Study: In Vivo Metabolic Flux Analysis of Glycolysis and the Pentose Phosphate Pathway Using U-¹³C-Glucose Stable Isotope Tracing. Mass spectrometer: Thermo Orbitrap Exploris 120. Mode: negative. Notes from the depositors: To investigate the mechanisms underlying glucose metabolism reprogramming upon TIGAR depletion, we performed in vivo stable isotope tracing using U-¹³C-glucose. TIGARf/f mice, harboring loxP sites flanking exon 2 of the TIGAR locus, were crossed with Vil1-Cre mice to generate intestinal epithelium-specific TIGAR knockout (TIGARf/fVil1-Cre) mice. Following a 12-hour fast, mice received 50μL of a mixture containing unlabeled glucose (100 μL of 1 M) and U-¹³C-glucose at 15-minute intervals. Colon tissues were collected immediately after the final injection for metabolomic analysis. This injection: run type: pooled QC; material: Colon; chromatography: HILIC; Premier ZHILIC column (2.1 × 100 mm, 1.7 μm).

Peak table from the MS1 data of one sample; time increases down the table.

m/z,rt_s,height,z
115.004,248,1.9e5,-
272.883,248,2.3e5,-
112.052,248,6.5e5,-
116.929,248,1.9e6,-
194.906,248,1.2e6,-
142.999,248,8.7e5,-
172.958,248,6.7e5,-
198.050,248,2.0e5,-
116.047,249,2.0e5,-
290.945,249,3.8e5,1
175.025,249,1.0e6,-
116.972,249,3.6e5,-
146.966,250,7.1e5,-
191.020,250,3.3e5,-
89.024,251,1.2e6,-
74.025,251,3.6e5,-
75.009,251,1.1e6,-
259.013,251,5.4e5,1
191.020,251,4.4e5,-
142.999,251,1.3e6,-
112.052,251,7.0e5,1
117.019,252,2.1e5,-
75.009,252,1.1e6,1
165.040,252,5.6e5,-
99.009,252,4.8e5,-
196.994,252,2.1e5,-
89.024,253,1.4e6,1
118.051,253,1.0e6,1
234.976,253,3.2e5,1
161.046,253,2.4e5,-
156.991,253,2.3e5,-
209.030,253,2.2e5,-
172.958,253,4.8e5,-
228.064,253,2.8e5,-
149.046,253,2.1e5,-
101.024,254,4.7e5,-
136.033,254,3.2e5,-
275.054,254,3.2e5,1
173.009,254,1.3e6,-
71.014,255,9.5e5,-
99.009,255,7.8e5,-
87.009,255,7.6e5,-
275.041,255,2.9e5,-
116.973,255,2.0e5,-
112.052,255,7.1e5,-
165.040,255,6.3e5,-
145.062,255,5.5e5,-
173.009,256,1.7e6,1
195.051,256,1.6e6,-
215.033,256,6.1e5,1
239.077,256,5.9e5,-
116.007,256,3.6e5,-
209.155,256,2.5e5,-
320.034,256,2.1e5,-
89.024,256,1.2e6,-
226.996,256,9.0e5,1
156.028,256,7.3e5,-
161.046,256,5.0e5,-
147.030,256,4.3e5,-
103.004,256,4.2e5,-
112.988,256,4.1e5,-
187.098,256,3.2e5,-
111.009,256,3.1e5,-
171.039,256,2.7e5,-
208.986,256,4.4e5,-
345.087,256,3.1e5,1
254.015,256,2.3e5,-
113.024,257,1.2e6,-
101.024,257,9.6e5,-
227.065,257,7.4e5,-
88.040,257,7.2e5,-
230.039,257,4.7e5,-
167.044,257,2.7e5,-
257.078,257,2.0e5,-
249.047,257,1.9e5,-
127.051,257,1.8e6,-
99.009,257,7.8e5,-
234.992,257,7.1e5,-
242.076,257,3.3e5,-
620.310,257,3.0e5,-
203.020,257,2.7e5,-
175.019,257,1.4e6,-
115.000,257,3.2e5,-
168.989,257,2.7e5,-
274.950,257,1.4e6,-
256.939,257,1.1e6,-
533.109,257,3.0e5,-
481.164,257,2.7e5,-
395.116,257,2.6e5,-
549.083,257,2.4e5,-
343.076,258,1.5e6,1
511.127,258,2.9e5,-
563.072,258,2.6e5,-
253.002,258,2.4e5,-
413.094,258,2.2e5,-
679.177,258,2.1e5,-
755.078,258,4.0e5,-
211.001,258,2.4e5,-
542.093,258,2.3e5,-
127.004,258,1.3e6,-
